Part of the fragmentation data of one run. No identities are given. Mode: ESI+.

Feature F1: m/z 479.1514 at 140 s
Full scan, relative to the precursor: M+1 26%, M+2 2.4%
97.0112  1.000; 104.1075  0.046; 479.1517  0.071

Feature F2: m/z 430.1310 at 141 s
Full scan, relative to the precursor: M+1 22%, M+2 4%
97.0112  1.000; 215.7124  0.026; 430.1317  0.062

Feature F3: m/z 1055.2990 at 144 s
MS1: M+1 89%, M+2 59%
73.0475  0.618; 91.0580  0.329; 149.0451  0.309; 167.0557  0.399; 168.0557  0.074
221.0852  0.235; 225.0431  0.432; 226.0439  0.095; 239.0953  0.675; 240.0949  0.183
281.0508  0.131; 285.0100  0.341; 286.0106  0.124; 299.0620  1.000; 300.0624  0.340
341.0188  0.077; 344.9772  0.176; 345.9775  0.077; 355.0703  0.644; 356.0722  0.353
359.0287  0.613; 360.0301  0.219; 415.0382  0.176; 416.0387  0.097; 418.9962  0.094
419.9964  0.080; 429.0895  0.073; 430.0899  0.071

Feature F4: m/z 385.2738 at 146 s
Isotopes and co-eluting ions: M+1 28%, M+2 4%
55.0550  0.197; 57.0342  0.251; 67.0549  1.000; 69.0706  0.218; 79.0549  0.895
81.0705  0.670; 91.0548  0.838; 93.0704  0.971; 95.0860  0.538; 105.0703  0.549
107.0860  0.445; 109.0651  0.078; 109.1018  0.157; 116.0531  0.128; 117.0703  0.321
119.0859  0.494; 121.1013  0.219; 129.0699  0.149; 131.0857  0.410; 133.1014  0.283
135.1171  0.104; 143.0857  0.151; 145.1015  0.264; 147.1171  0.161; 157.1016  0.121
159.1169  0.169; 161.1324  0.097; 385.2724  0.583

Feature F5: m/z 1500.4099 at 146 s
104.1078  0.128; 149.0453  0.288; 167.0558  0.616; 168.0573  0.072; 221.0845  0.291
225.0430  0.627; 226.0442  0.140; 227.0215  0.072; 239.0952  1.000; 239.1211  0.077
240.0961  0.204; 241.0940  0.065; 281.0523  0.104; 285.0106  0.255; 299.0620  0.907
300.0642  0.259; 301.0600  0.133; 344.9774  0.145; 355.0703  0.535; 356.0709  0.119
357.0681  0.071; 359.0285  0.644; 360.0296  0.177; 361.0293  0.113; 415.0376  0.182
418.9945  0.088; 429.0936  0.099; 706.3224  0.127

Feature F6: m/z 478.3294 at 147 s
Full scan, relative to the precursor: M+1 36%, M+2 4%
97.0111  1.000; 104.1074  0.195; 184.0736  0.034; 478.3270  0.034

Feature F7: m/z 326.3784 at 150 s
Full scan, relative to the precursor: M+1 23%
186.2219  0.017; 326.3783  1.000

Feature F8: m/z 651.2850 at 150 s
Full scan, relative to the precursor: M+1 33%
57.0706  0.629; 60.9096  0.083; 83.0496  0.273; 91.0578  0.099; 147.0806  0.303
147.1171  0.186; 184.0742  0.077; 203.1431  0.192; 227.0467  0.174; 239.0478  0.183
239.0940  0.087; 283.1107  0.116; 295.1096  0.079; 313.1205  0.097; 359.0284  0.076
369.1824  0.131; 389.0552  0.647; 393.0870  0.110; 445.1188  0.303; 465.0846  0.166
521.1488  0.672; 525.1816  0.166; 539.1592  0.359; 577.2125  0.948; 581.2411  0.078
595.2229  0.977; 633.2740  1.000; 651.2802  0.508

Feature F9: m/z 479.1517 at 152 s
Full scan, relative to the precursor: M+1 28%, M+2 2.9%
97.0112  1.000; 479.1521  0.067

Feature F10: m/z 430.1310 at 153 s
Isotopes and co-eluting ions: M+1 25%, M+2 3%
97.0112  1.000; 430.1322  0.062

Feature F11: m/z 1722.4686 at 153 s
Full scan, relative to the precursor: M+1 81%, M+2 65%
149.0452  0.282; 167.0555  0.455; 221.0850  0.295; 222.0867  0.060; 225.0433  0.746
226.0439  0.097; 227.0211  0.067; 239.0956  0.975; 240.0952  0.194; 281.0519  0.129
285.0093  0.285; 299.0622  1.000; 300.0618  0.233; 301.0600  0.097; 341.0202  0.058
344.9768  0.122; 345.9784  0.050; 355.0711  0.428; 356.0722  0.164; 357.0675  0.051
359.0284  0.566; 360.0309  0.132; 361.0279  0.074; 415.0379  0.118; 416.0408  0.052
418.9964  0.055; 429.0886  0.102; 712.4326  0.107

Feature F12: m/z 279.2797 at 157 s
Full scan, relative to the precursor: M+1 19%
95.0860  0.006; 109.1017  0.005; 201.0472  0.016; 215.7929  0.010; 215.8194  0.009
219.0574  0.014; 279.2798  1.000

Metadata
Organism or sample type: Danio rerio
Mass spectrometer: Thermo Q Exactive HF-X Orbitrap
Preparation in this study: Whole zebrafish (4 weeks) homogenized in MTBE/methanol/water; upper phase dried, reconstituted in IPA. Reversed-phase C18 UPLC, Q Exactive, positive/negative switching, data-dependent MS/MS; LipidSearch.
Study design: Lipidomics of skeletal muscle from zebrafish lacking Tango2, a gene mutated in human episodic rhabdomyolysis, compared with wild-type siblings. The study asks how Tango2 deficiency alters glycerolipid composition at the basal state.
Sample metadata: time: 4 weeks; material: muscle; method: reversed phase C18, positive/negative switching, lipidomics; genotype: wild type
Data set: Lipidomics of Tango2 Deficient and Wildtype Zebrafish Muscle Tissue
